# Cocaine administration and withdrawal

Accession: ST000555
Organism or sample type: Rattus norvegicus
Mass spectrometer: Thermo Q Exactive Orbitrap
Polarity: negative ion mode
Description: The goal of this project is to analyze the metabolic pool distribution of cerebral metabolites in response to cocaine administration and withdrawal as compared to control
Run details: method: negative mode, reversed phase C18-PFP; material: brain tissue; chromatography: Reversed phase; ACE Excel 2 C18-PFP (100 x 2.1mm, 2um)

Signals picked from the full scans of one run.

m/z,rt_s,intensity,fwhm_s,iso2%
513.2,301,1.8e4,3,-
903.4,301,1.4e4,2,-
941.4,301,1.3e4,4,-
472.5,301,1.1e4,2,-
490.4,301,9.6e3,3,-
557.1,301,8.8e3,5,-
524.3,301,8.1e3,4,-
895.5,301,7.4e3,2,-
504.3,301,6.3e3,4,-
950.4,301,6.2e3,3,-
943.2,301,4.6e4,3,16
257.2,301,3.0e4,2,15
538.9,301,2.7e4,4,21
921.1,301,2.4e4,2,-
334.3,301,2.1e4,3,-
429.4,301,1.9e4,3,-
859.6,301,1.8e4,2,-
313.3,301,1.6e4,5,-
817.4,301,1.6e4,1,-
505.1,301,1.3e4,2,-
905.3,301,9.3e3,3,-
840.7,301,8.4e3,2,-
858.2,301,8.3e3,5,-
553.1,301,7.6e3,3,-
556.3,301,7.4e3,5,-
383.3,301,7.2e3,5,-
901.2,301,6.9e3,7,-
902.9,301,6.8e3,4,-
595.4,301,6.2e3,10,-
985.3,301,6.1e3,5,-
827.8,301,6.0e3,2,-
378.5,301,5.7e3,4,-
447.2,301,2.9e4,2,-
539.1,301,2.1e4,4,26
268.4,301,1.8e4,4,-
215.2,301,1.6e4,1,-
239.2,301,1.4e4,3,-
217.2,301,1.4e4,2,-
532.4,301,9.0e3,4,-
790.1,301,6.8e3,4,-
533.2,301,5.9e3,7,-
877.3,301,5.9e3,4,-
863.2,301,5.9e3,5,-
267.2,302,4.0e4,5,-
341.4,302,3.8e4,2,-
235.2,302,2.5e4,2,-
211.2,302,2.1e4,2,-
292.2,302,1.0e4,5,-
446.3,302,7.2e3,11,-
365.3,302,5.9e3,11,-
449.2,302,3.4e4,2,-
298.9,302,3.3e4,1,-
227.2,302,3.2e4,2,-
285.1,302,2.5e4,2,-
127.1,302,9.0e3,3,-
938.1,302,7.9e3,2,-
372.8,302,7.0e3,2,-
607.4,303,2.6e4,2,-
417.2,303,1.3e4,2,-
962.1,303,1.3e4,4,-
914.2,303,1.1e4,3,-
978.9,303,7.3e3,3,-
651.3,303,6.5e3,2,-
965.2,303,6.2e3,5,-
924.4,303,6.0e3,6,-
403.3,303,6.0e3,7,-
993.2,303,5.7e3,4,-
905.8,303,7.1e3,4,-
531.3,303,6.7e3,4,-
463.5,303,6.7e3,1,-
959.9,303,6.4e3,3,-
786.3,303,5.8e3,4,-
316.2,304,4.8e4,4,-
293.3,304,3.9e4,7,-
230.2,304,1.8e4,2,-
291.2,304,1.4e4,7,-
356.5,304,1.0e4,9,-
909.5,304,9.6e3,2,-
560.5,304,8.5e3,2,-
847.0,304,7.3e3,4,-
441.3,304,7.2e3,6,-
837.0,304,7.0e3,3,-
857.2,304,6.8e3,2,-
624.5,304,6.2e3,11,-
353.1,304,1.2e4,4,-
206.4,304,1.1e4,2,-
679.3,304,1.0e4,3,-
101.0,304,9.8e3,7,-
994.1,304,7.2e3,3,-
787.3,304,5.8e3,2,-
194.1,304,3.5e4,2,-
847.5,304,1.2e4,4,-
934.9,304,1.1e4,2,-
349.2,304,8.4e3,5,-
338.3,304,7.7e3,6,-
496.4,304,7.2e3,2,-
984.5,304,7.0e3,9,-
696.4,304,6.4e3,2,-
529.3,304,5.9e3,9,-
413.2,305,2.9e4,2,-
185.0,305,2.7e4,2,-
462.9,305,2.1e4,4,-
361.2,305,1.6e4,4,-
385.3,305,1.4e4,2,-
325.3,305,1.2e4,3,-
524.9,305,9.9e3,2,-
910.1,305,6.8e3,7,-
870.2,305,5.9e3,5,-
517.3,305,1.3e4,2,-
673.4,305,6.8e3,11,-
633.3,305,6.4e3,6,-
479.3,306,1.9e4,2,-
209.2,306,1.6e4,2,-
273.1,306,1.0e4,4,-
812.2,306,6.9e3,3,-
228.6,306,6.6e3,4,-
593.2,306,6.1e3,6,-
306.3,306,6.1e3,5,-
265.3,306,2.1e4,2,-
382.3,306,1.3e4,2,-
858.0,306,1.0e4,4,-
969.0,306,9.5e3,2,-
487.1,306,9.1e3,3,-
245.2,306,9.0e3,3,-
430.3,306,8.8e3,3,-
412.4,306,8.6e3,4,-
421.2,306,8.4e3,5,-
929.1,306,8.0e3,8,-
842.3,306,7.3e3,3,-
315.3,307,3.7e4,2,-
313.3,307,1.8e4,2,-
900.5,307,1.5e4,2,-
609.3,307,9.4e3,3,-
869.1,307,8.1e3,5,-
301.1,307,2.2e4,4,-
294.5,307,1.9e4,3,-
611.4,307,1.6e4,2,-
764.6,307,1.3e4,3,-
336.4,307,8.2e3,4,-
426.4,307,6.6e3,2,-
464.2,307,6.2e3,4,-
828.2,307,6.1e3,7,-
665.3,307,5.8e3,5,-
329.3,307,3.1e4,2,-
703.2,307,2.0e4,2,-
725.1,307,1.5e4,1,-
810.6,307,1.4e4,3,-
432.3,307,1.0e4,6,-
709.4,307,8.3e3,2,-
631.4,307,5.8e3,5,-
337.2,308,2.2e4,3,-
233.2,308,1.6e4,3,-
499.3,308,1.5e4,2,-
973.2,308,9.0e3,7,-
866.0,308,8.6e3,3,-
843.5,308,8.0e3,5,-
990.9,308,6.6e3,2,-
470.3,308,6.3e3,3,-
531.4,308,6.2e3,5,-
679.2,308,4.0e4,2,-
290.2,308,3.1e4,2,-
951.4,308,2.9e4,2,26
740.4,308,2.4e4,3,-
498.4,308,2.1e4,4,-
288.2,308,1.5e4,3,-
739.2,308,1.2e4,4,-
974.5,308,9.6e3,4,-
755.4,308,7.5e3,7,-
997.1,308,6.6e3,5,-
365.4,308,6.5e3,4,-
976.5,308,6.5e3,3,-
448.4,309,4.0e4,2,-
235.2,309,2.1e4,2,-
701.1,309,1.8e4,2,-
975.1,309,1.1e4,3,-
408.4,309,1.1e4,2,-
539.3,309,1.1e4,1,-
722.8,309,9.8e3,5,-
785.0,309,9.5e3,5,-
563.3,309,9.5e3,3,-
501.2,309,9.1e3,5,-
524.3,309,8.3e3,3,-
380.4,309,7.5e3,2,-
894.3,309,7.5e3,2,-
512.7,309,7.4e3,3,-
354.4,309,7.2e3,3,-
834.3,309,6.4e3,2,-
585.4,309,6.2e3,3,-
904.6,309,6.1e3,4,-
947.3,309,6.0e3,5,-
304.3,309,1.6e4,2,-
767.3,309,1.2e4,4,-
416.4,309,1.1e4,2,-
906.6,309,1.0e4,5,-
457.4,309,3.8e4,2,-
319.3,309,3.4e4,6,-
475.2,309,2.8e4,2,-
381.3,309,2.2e4,3,-
305.2,309,1.6e4,4,-
292.7,309,1.6e4,4,-
